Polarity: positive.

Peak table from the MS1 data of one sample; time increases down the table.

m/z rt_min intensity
445.321 11.92 3.0e1
522.297 11.92 2.8e1
241.888 11.92 1.5e1
434.235 11.92 4.1e0
489.325 11.93 2.1e1
138.979 11.93 8.3e0
142.993 11.93 6.1e0
498.412 11.94 2.0e1
140.960 11.94 9.3e0
108.021 11.94 2.0e0
397.346 11.95 1.2e1
523.291 11.95 9.1e0
114.017 11.95 6.1e0
110.974 11.95 3.0e0
379.309 11.96 3.8e1
128.955 11.96 2.0e1
117.971 11.96 1.3e1
486.147 11.96 2.0e0
396.337 11.97 2.7e1
433.238 11.97 1.9e1
146.969 11.97 3.0e0
366.334 11.97 2.9e1
130.969 11.97 2.1e1
110.522 11.97 8.1e0
116.977 11.97 3.0e0
243.891 11.98 1.4e1
101.505 11.98 9.1e0
127.977 11.98 3.0e0
410.354 11.99 3.7e1
440.365 11.99 3.0e1
241.893 11.99 1.6e1
352.311 11.99 1.0e1
131.934 11.99 2.0e0
469.393 12.00 4.1e0
528.413 12.01 1.4e1
137.964 12.01 1.1e1
163.999 12.01 7.0e0
172.008 12.01 3.2e0
416.312 12.02 4.1e0
102.506 12.02 4.1e0
291.260 12.02 1.3e1
100.968 12.02 3.0e0
111.660 12.02 3.0e0
275.643 12.02 2.0e0
140.996 12.03 2.1e1
528.429 12.03 1.3e1
165.990 12.03 1.2e1
116.970 12.03 3.5e0
569.426 12.03 3.0e0
415.315 12.04 2.5e1
445.312 12.05 2.0e1
327.253 12.05 1.0e1
379.313 12.06 2.9e1
137.961 12.06 9.3e0
102.510 12.06 5.1e0
110.524 12.06 5.1e0
111.975 12.06 4.7e0
115.967 12.07 3.1e1
182.980 12.07 2.0e1
130.971 12.07 1.7e1
145.962 12.07 1.2e1
101.074 12.07 9.1e0
366.333 12.08 2.2e1
130.967 12.08 1.6e1
579.311 12.08 1.5e1
454.291 12.08 3.1e1
410.362 12.08 2.0e1
485.408 12.08 1.0e1
141.001 12.09 1.7e1
313.244 12.09 1.5e1
112.965 12.09 1.2e1
511.405 12.09 6.1e0
109.023 12.09 2.0e0
379.322 12.10 2.3e1
139.991 12.11 3.8e1
165.993 12.11 1.4e1
423.339 12.11 1.2e1
436.250 12.11 3.0e0
440.375 12.12 2.6e1
424.372 12.12 2.2e1
523.360 12.12 1.7e1
125.972 12.12 1.0e1
114.018 12.12 4.1e0
113.017 12.13 1.9e1
142.989 12.13 1.1e1
109.522 12.13 4.1e0
410.355 12.13 1.5e1
620.464 12.13 3.0e0
100.958 12.14 7.1e0
405.279 12.14 3.0e0
140.999 12.15 1.6e1
112.936 12.15 2.8e0
101.510 12.16 1.0e1
172.002 12.16 7.1e0
102.035 12.16 6.7e0
241.890 12.17 1.7e1
100.013 12.17 1.3e1
108.963 12.17 5.1e0
317.215 12.17 2.0e0
401.293 12.18 3.5e1
